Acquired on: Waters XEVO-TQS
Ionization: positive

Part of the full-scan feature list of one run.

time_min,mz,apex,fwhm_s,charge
6.40,143.251,1.3e8,16,-
6.40,143.188,1.3e8,16,-
6.40,143.062,1.3e8,16,-
6.40,142.999,1.3e8,16,-
6.40,142.936,1.3e8,18,-
6.40,142.873,1.3e8,18,-
6.40,142.810,1.3e8,18,-
6.40,142.747,1.3e8,16,-
6.40,142.684,1.3e8,16,-
6.40,142.621,1.3e8,16,-
6.40,143.125,1.3e8,16,-
6.40,142.369,1.3e8,12,-
6.40,124.853,1.1e8,10,-
6.40,124.979,1.0e8,10,-
6.40,124.916,1.0e8,10,-
6.40,125.042,1.0e8,10,-
6.40,125.105,9.9e7,10,-
6.40,124.664,9.7e7,10,-
6.40,124.727,9.6e7,10,-
6.40,125.168,9.1e7,10,-
6.40,124.538,8.1e7,10,-
6.40,125.231,7.5e7,10,-
6.40,124.475,6.7e7,10,-
6.40,124.412,5.0e7,10,-
6.40,144.007,4.6e7,10,-
6.43,143.377,1.2e8,10,-
6.43,124.790,1.1e8,10,-
6.43,124.601,8.5e7,10,-
6.43,143.440,5.8e7,10,-
6.43,143.881,5.6e7,10,-
6.43,143.755,5.3e7,10,-
6.43,143.818,5.2e7,10,-
6.43,143.944,5.2e7,10,-
6.43,143.629,5.0e7,10,-
6.43,125.294,5.0e7,10,-
6.43,143.692,4.9e7,10,-
6.43,143.566,4.8e7,10,-
6.43,144.133,4.7e7,10,-
6.43,144.070,4.7e7,10,-
6.67,131.469,1.3e8,80,-
6.67,131.595,1.3e8,82,-
6.67,131.532,1.3e8,82,-
6.67,132.225,1.3e8,82,-
6.67,132.162,1.3e8,82,-
6.67,131.847,1.3e8,82,-
6.67,132.099,1.3e8,82,-
6.67,131.784,1.3e8,82,-
6.67,131.721,1.3e8,82,-
6.67,131.658,1.3e8,82,-
6.67,132.036,1.3e8,82,-
6.67,131.973,1.3e8,82,-
6.67,131.910,1.3e8,82,-
6.67,262.840,6.6e7,40,-
6.70,451.736,1.3e8,10,2
6.70,451.799,1.3e8,10,2
6.70,451.862,1.3e8,10,2
6.70,451.925,1.3e8,10,2
6.70,451.988,1.3e8,10,1
6.70,413.365,1.3e8,14,-
6.70,414.247,1.3e8,12,2
6.70,414.310,1.3e8,10,2
6.70,131.406,1.3e8,80,-
6.70,281.805,1.3e8,32,-
6.70,281.868,1.3e8,32,-
6.70,281.931,1.3e8,32,2
6.70,281.994,1.3e8,32,2
6.70,282.057,1.3e8,32,2
6.70,282.120,1.3e8,32,2
6.70,282.183,1.3e8,32,2
6.70,282.246,1.3e8,32,2
6.70,281.742,1.3e8,32,-
6.70,281.427,1.3e8,34,-
6.70,281.490,1.3e8,32,-
6.70,281.553,1.3e8,32,-
6.70,281.616,1.3e8,32,-
6.70,281.679,1.3e8,32,-
6.70,132.288,1.3e8,80,-
6.70,452.051,1.3e8,10,1
6.70,451.673,1.3e8,10,2
6.70,451.610,1.3e8,10,1
6.70,451.547,1.3e8,10,1
6.70,451.484,1.3e8,10,1
6.70,414.373,1.3e8,10,2
6.70,413.302,1.3e8,10,-
6.70,452.114,1.3e8,10,1
6.70,451.421,1.2e8,10,1
6.70,282.309,1.2e8,18,2
6.70,113.827,1.2e8,30,-
6.70,114.079,1.2e8,30,-
6.70,114.016,1.2e8,30,-
6.70,451.358,1.1e8,10,1
6.70,113.764,1.1e8,30,-
6.70,113.953,1.1e8,30,-
6.70,113.701,1.1e8,28,-
6.70,113.638,1.0e8,30,-
6.70,414.436,1.0e8,10,2
6.70,282.372,9.7e7,14,2
6.70,414.499,8.6e7,10,-
6.70,113.512,8.4e7,30,-
6.70,414.562,8.2e7,10,-
6.70,412.672,8.2e7,10,-
6.70,412.987,8.1e7,10,-
6.70,412.924,8.1e7,10,-
6.70,412.735,7.7e7,10,-
6.70,413.113,7.6e7,10,-
6.70,412.861,7.6e7,10,-
6.70,412.609,7.6e7,10,-
6.70,414.625,7.5e7,10,2
6.70,415.066,7.4e7,10,-
6.70,415.003,7.4e7,10,-
6.70,412.546,6.9e7,10,-
6.70,113.449,6.7e7,30,-
6.70,263.029,6.7e7,40,-
6.70,414.688,6.7e7,10,-
6.70,413.239,6.7e7,10,-
6.70,412.482,6.5e7,10,-
6.70,114.268,6.0e7,30,-
6.70,149.678,5.9e7,14,-
6.70,415.192,5.9e7,10,-
6.70,412.419,5.7e7,10,-
6.70,149.741,5.7e7,16,-
6.70,149.804,5.7e7,16,-
6.70,149.867,5.7e7,16,-
6.70,149.993,5.6e7,16,-
6.70,149.930,5.5e7,16,-
6.70,150.119,5.3e7,14,-
6.70,149.552,5.2e7,16,-
6.70,150.056,5.2e7,16,-
6.70,149.615,5.1e7,16,-
6.70,412.357,4.8e7,10,-
6.70,150.182,4.7e7,16,-
6.74,113.890,1.3e8,30,-
6.74,114.142,1.1e8,30,-
6.74,319.861,1.0e8,8,-
6.74,319.924,1.0e8,8,2
6.74,114.205,9.8e7,30,-
6.74,319.987,9.8e7,8,-
6.74,113.575,9.8e7,30,-
6.74,319.735,9.6e7,8,2
6.74,319.798,9.5e7,10,2
6.74,320.050,9.2e7,8,-
6.74,451.295,8.7e7,10,-
6.74,319.609,8.6e7,8,-
6.74,320.113,8.5e7,8,-
6.74,319.546,8.4e7,8,-
6.74,319.672,8.2e7,10,-
6.74,319.483,7.7e7,8,-
6.74,319.420,7.3e7,8,-
6.74,320.176,7.0e7,8,2
6.74,319.357,6.3e7,10,-
6.80,332.274,1.3e8,24,-
6.80,332.022,1.3e8,26,-
6.80,190.696,5.0e7,12,-
6.84,331.770,1.3e8,24,-
6.84,331.833,1.3e8,24,-
6.84,331.896,1.3e8,24,-
6.84,331.707,1.3e8,24,-
6.84,280.923,1.3e8,76,-
6.84,332.148,1.3e8,26,2
6.84,332.211,1.3e8,24,-
6.84,280.860,1.3e8,76,-
6.84,332.337,1.3e8,24,2
6.84,332.085,1.3e8,26,2
6.84,280.797,1.3e8,76,-
6.84,331.959,1.3e8,26,-
6.84,191.011,5.9e7,10,-
6.84,190.885,5.8e7,12,-
6.84,190.948,5.7e7,12,-
6.84,191.074,5.4e7,12,-
6.84,190.759,5.0e7,12,-
6.84,191.137,5.0e7,12,-
6.84,190.822,4.9e7,12,-
6.87,280.986,1.3e8,76,-
6.87,281.049,1.3e8,76,-
6.87,281.112,1.3e8,74,-
6.87,280.482,1.3e8,74,-
6.87,280.608,1.3e8,74,-
6.87,280.671,1.3e8,76,-
6.87,280.734,1.3e8,76,-
6.87,281.175,1.3e8,74,-
6.87,281.238,1.3e8,74,-
6.87,280.545,1.3e8,74,-
6.90,263.596,1.3e8,40,-
6.90,263.659,1.3e8,40,-
6.90,263.722,1.3e8,40,-
6.90,331.644,1.3e8,24,-
6.90,280.419,1.3e8,72,-
6.90,263.785,1.3e8,40,-
6.90,332.400,1.3e8,24,2
6.90,263.848,1.3e8,40,-
6.90,263.911,1.3e8,40,-
6.90,263.974,1.3e8,40,-
6.90,264.037,1.3e8,40,-
6.90,264.100,1.3e8,40,-
6.90,264.163,1.3e8,26,-
6.90,360.123,1.3e8,18,2
6.90,332.463,1.3e8,18,2
6.90,359.997,1.3e8,18,-
6.90,331.581,1.3e8,18,-
6.90,360.186,1.3e8,18,2
6.90,360.060,1.3e8,22,2
6.90,359.871,1.3e8,18,-
6.90,360.312,1.3e8,18,2
6.90,360.249,1.3e8,22,2
6.90,359.934,1.3e8,18,-
6.90,359.808,1.2e8,18,-
6.90,359.745,1.2e8,18,-
6.90,360.375,1.2e8,18,2
6.90,359.682,1.0e8,22,-
6.90,332.526,9.8e7,18,-
6.90,360.438,9.6e7,18,2
6.90,359.619,8.7e7,18,-
6.90,333.219,7.1e7,18,-
6.90,333.156,7.1e7,22,-
6.90,333.030,7.0e7,18,2
6.90,333.282,6.7e7,22,-
6.90,333.345,6.4e7,16,-
6.90,333.408,5.3e7,16,-
6.94,263.470,1.3e8,24,-
6.94,263.533,1.3e8,40,-
6.94,331.518,8.3e7,16,-
7.00,245.764,1.3e8,18,-
7.00,245.828,1.3e8,18,-
7.00,245.891,1.3e8,18,-
7.00,245.954,1.3e8,18,-
7.00,246.017,1.3e8,18,2
7.00,246.080,1.3e8,18,2
7.00,246.143,1.3e8,16,2
7.00,246.206,1.3e8,16,2
7.00,245.701,1.3e8,18,-
7.00,245.386,1.3e8,14,-
7.00,245.449,1.3e8,16,-
7.00,245.512,1.3e8,16,-
7.00,245.575,1.3e8,16,-
7.00,245.638,1.3e8,18,-
7.00,263.407,1.3e8,24,-
7.00,281.301,1.3e8,46,-
7.00,281.364,1.3e8,34,-
7.00,281.427,1.3e8,34,-
7.00,281.490,1.3e8,32,-
7.00,264.226,1.3e8,22,-
7.00,245.323,9.4e7,14,-
7.00,318.286,4.8e7,10,-
7.04,246.269,1.3e8,14,2
7.04,318.979,1.3e8,14,-
7.04,281.868,1.3e8,32,-
7.04,281.931,1.3e8,32,-
7.04,282.057,1.3e8,32,-
7.04,131.406,1.3e8,80,-
7.04,282.120,1.3e8,32,-
7.04,281.742,1.3e8,32,-
7.04,281.679,1.3e8,32,-
7.04,264.415,1.3e8,12,-
7.04,264.352,1.3e8,14,-
7.04,264.289,1.3e8,18,-
7.04,280.356,1.3e8,22,-
7.04,318.853,1.3e8,14,-
7.04,263.344,1.3e8,20,-
7.04,318.727,1.3e8,12,2
7.04,318.916,1.3e8,14,-
7.04,318.790,1.3e8,14,2
7.04,319.042,1.3e8,14,-
7.04,318.664,1.3e8,10,-
7.04,264.478,1.3e8,10,-
7.04,318.601,1.3e8,12,-
7.04,319.105,1.3e8,10,-
7.04,318.538,1.3e8,10,-
7.04,246.332,1.2e8,12,2
7.04,318.475,1.2e8,10,-
7.04,264.856,1.2e8,10,2
7.04,264.730,1.2e8,10,-
7.04,264.919,1.1e8,12,2
7.04,265.045,1.1e8,10,2
7.04,319.168,1.1e8,10,-
7.04,264.793,1.1e8,10,2
7.04,264.982,1.1e8,12,2
7.04,264.541,1.1e8,10,-
7.04,265.108,1.1e8,12,2
7.04,264.667,1.1e8,10,-
7.04,264.604,1.0e8,10,-
7.04,318.412,1.0e8,12,-
7.04,265.171,9.6e7,12,2
7.04,246.395,9.4e7,12,-
7.04,318.349,8.4e7,12,-
7.04,173.936,8.1e7,10,-
7.04,265.234,8.0e7,10,2
7.04,173.873,7.9e7,10,-
7.04,173.810,7.5e7,10,2
7.04,173.999,7.5e7,10,-
7.04,173.621,7.2e7,10,-
7.04,173.684,7.2e7,10,-
7.04,174.062,7.2e7,10,-
7.04,174.125,7.1e7,10,-
7.04,246.458,7.1e7,12,-
7.04,173.747,7.0e7,10,-
7.04,173.558,6.6e7,10,-
7.04,280.293,6.5e7,12,-
7.04,174.188,6.5e7,10,-
7.04,173.495,6.4e7,10,-
7.04,263.281,5.9e7,26,-
7.04,173.432,5.4e7,10,-
7.04,246.899,5.3e7,12,-
7.04,247.025,5.2e7,12,-
7.04,227.870,5.2e7,10,-
7.04,246.962,5.2e7,12,-
7.04,228.059,5.2e7,10,-
7.04,247.088,5.1e7,12,-
7.04,227.933,4.9e7,10,-
7.04,174.251,4.7e7,10,-
7.04,227.618,4.7e7,10,-
7.04,227.744,4.7e7,10,-
7.04,247.151,4.7e7,10,-
7.04,227.807,4.7e7,10,-
7.04,228.122,4.7e7,10,-
7.04,227.996,4.7e7,10,-
7.10,132.288,1.3e8,80,-
7.14,132.351,1.3e8,82,-
7.14,131.343,1.1e8,48,-
7.17,133.107,1.3e8,14,-
7.17,133.044,1.3e8,14,-
7.17,132.981,1.3e8,14,-
7.17,132.792,1.3e8,14,-
7.17,132.729,1.3e8,14,-
7.17,132.918,1.3e8,14,-
7.17,132.666,1.3e8,14,-
7.17,132.855,1.3e8,14,-
7.17,132.603,1.3e8,14,-
7.17,133.170,1.3e8,14,-
7.17,132.540,1.3e8,14,-
7.17,132.414,1.3e8,16,-
7.17,132.477,1.2e8,14,-
7.17,133.233,1.2e8,14,-
7.17,133.296,8.0e7,14,-
7.17,262.777,7.0e7,40,-
7.17,262.903,6.9e7,40,-
7.17,263.092,6.8e7,40,-
7.17,262.966,6.7e7,40,-
7.17,262.714,6.6e7,40,-
7.17,262.588,6.5e7,40,-
7.17,263.218,5.8e7,14,-
7.17,262.461,5.3e7,42,-
7.17,89.821,5.3e7,12,-
7.17,89.947,5.3e7,12,-
7.17,89.884,5.2e7,12,-
7.17,90.073,5.1e7,12,-
7.17,90.010,4.7e7,12,-
7.20,262.651,6.5e7,42,-
7.20,263.155,6.2e7,12,-
7.20,262.525,5.8e7,40,-
7.24,280.986,1.3e8,76,-
7.24,281.049,1.3e8,76,-
7.24,281.112,1.3e8,74,-
7.24,281.175,1.3e8,74,-
7.24,280.482,1.3e8,74,-
7.24,280.545,1.3e8,74,-
7.24,280.608,1.3e8,74,-
7.24,280.671,1.3e8,76,-
7.24,280.734,1.3e8,76,-
7.27,280.419,1.3e8,72,-
7.27,281.238,1.3e8,74,-
7.27,281.301,1.3e8,46,-
7.37,331.833,1.3e8,311,-
7.37,332.085,1.3e8,313,-
7.37,332.148,1.3e8,313,-
7.37,332.211,1.3e8,313,-
7.37,332.274,1.3e8,311,-
7.37,332.337,1.3e8,311,-
7.37,331.896,1.3e8,313,-
7.37,331.959,1.3e8,313,-
7.37,332.022,1.3e8,313,-
7.40,331.707,1.3e8,305,-
7.40,331.770,1.3e8,309,-
7.40,331.644,1.3e8,299,-
7.40,332.400,1.3e8,301,-
7.44,359.997,1.3e8,281,-
7.44,247.025,8.8e7,8,-
7.44,246.899,8.6e7,8,-
7.44,246.836,8.4e7,8,-
7.44,246.962,8.2e7,8,-
7.44,246.647,8.2e7,8,-
7.44,246.773,8.2e7,8,-
7.44,246.710,8.1e7,8,-
7.44,247.088,8.0e7,8,-
7.44,246.521,7.8e7,8,-
7.44,246.584,7.6e7,8,-
7.44,247.151,7.5e7,8,-
7.44,246.458,6.3e7,8,-
7.44,246.395,5.5e7,8,-
7.47,360.060,1.3e8,283,-
7.54,411.474,1.3e8,30,-
7.54,411.537,1.3e8,30,-
7.54,411.852,1.3e8,30,-
7.54,263.533,1.3e8,30,-
7.54,263.596,1.3e8,30,-
7.54,263.659,1.3e8,30,-
7.54,263.722,1.3e8,30,-
7.54,411.789,1.3e8,30,-
7.54,411.600,1.3e8,30,-
7.54,411.663,1.3e8,30,-
7.54,411.726,1.3e8,30,-
